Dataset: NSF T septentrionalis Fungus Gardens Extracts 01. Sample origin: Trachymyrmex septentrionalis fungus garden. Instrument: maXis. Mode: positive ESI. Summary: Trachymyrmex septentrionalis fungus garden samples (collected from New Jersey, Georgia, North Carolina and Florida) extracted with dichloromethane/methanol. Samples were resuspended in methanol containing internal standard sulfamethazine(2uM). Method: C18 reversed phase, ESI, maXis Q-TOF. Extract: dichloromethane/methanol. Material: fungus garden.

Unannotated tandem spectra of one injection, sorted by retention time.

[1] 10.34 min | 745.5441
strong (>30%): 600.506 601.510 745.536 602.510 603.533
medium (5-30%): 264.270 599.507 263.236 743.527 742.517 684.513 308.148 546.524 252.269 688.523 572.392 666.533 265.274 265.245 251.094 741.485 337.276 253.106 272.116 245.228 400.231 308.288 633.419

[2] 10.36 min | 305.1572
strong (>30%): 305.156
medium (5-30%): 242.875 249.103 202.161 274.144 220.160 303.130

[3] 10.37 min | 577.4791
strong (>30%): 577.477
medium (5-30%): 322.238 276.270 283.038 314.972 244.140 326.085 410.154 205.155 519.498 574.464 528.511 325.072 177.123 310.304 279.209 353.092 364.312 546.366 574.596 575.444 290.993 460.122 317.209 463.420 327.091 251.043 254.249

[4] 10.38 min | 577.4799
strong (>30%): 577.480
medium (5-30%): 321.234 318.204 317.206 320.219 378.199 277.221 213.165 390.362 252.184 395.055 515.413 386.178 495.259 575.436 296.263 316.233 319.211 483.432 562.212 266.132 327.095 574.410 222.115 310.303 233.157 518.210 299.305

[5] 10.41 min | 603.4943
strong (>30%): 603.494
medium (5-30%): 321.237 318.210 241.197 601.456 601.354 600.449 600.478 316.271 320.260 381.296 345.209 519.281
weak (<5%): 231.185 337.030 257.219 434.127 321.290 287.236 303.254 599.458 277.217 347.177 333.203 437.362 365.368 233.015 411.349

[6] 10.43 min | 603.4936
strong (>30%): 603.495
medium (5-30%): 601.459 321.244 319.227 241.195 247.070 321.018 256.184 308.306 287.229 332.303 495.249 371.373 505.404 332.018 548.398 395.241 333.028 222.222 372.070 246.197 318.212 505.340 599.502 601.533 231.182 241.229 420.429

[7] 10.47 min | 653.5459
strong (>30%): 264.123 262.108
medium (5-30%): 544.362 220.095 218.120 236.127 282.132 280.117 265.131 192.138 193.145 263.110 597.386 596.378 216.103 281.125 283.140 237.132 190.119 432.248 235.113
weak (<5%): 238.105 221.100 291.006 190.085 373.085 179.034 246.107

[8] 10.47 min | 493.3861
strong (>30%): 381.258
medium (5-30%): 269.142 382.257 253.119 404.052 337.828 305.178 254.244 364.785 320.823 226.216 274.175
weak (<5%): 284.165 262.856 367.794 381.011 379.311

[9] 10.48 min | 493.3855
strong (>30%): 381.259 493.381
medium (5-30%): 269.136 382.271 329.079 479.337 280.798 223.168 383.263 341.303 478.317 319.786 363.168
weak (<5%): 274.103 475.369 491.419 408.458 476.386 490.421 394.285

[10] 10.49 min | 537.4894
strong (>30%): 264.268 262.252 282.277
medium (5-30%): 252.268 256.264 272.260 413.204 263.232 263.258 261.726 211.198 292.229 302.961 199.157 281.295 233.036 299.318 453.384 215.142 179.143 297.080 287.216 520.274 214.044 517.347 267.003 505.430 384.937

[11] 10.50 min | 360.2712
strong (>30%): 360.272
weak (<5%): 191.038 247.104 358.354 358.315 205.099 284.148

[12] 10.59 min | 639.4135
strong (>30%): 325.209 323.201
medium (5-30%): 579.366 453.213 513.255 327.073 601.334 251.046 324.203 458.209 315.180 425.297 454.229 235.164 211.044 580.355 625.381 264.122 214.087 337.198 326.211 498.928 422.290 175.021 465.324 257.032 301.215 514.275
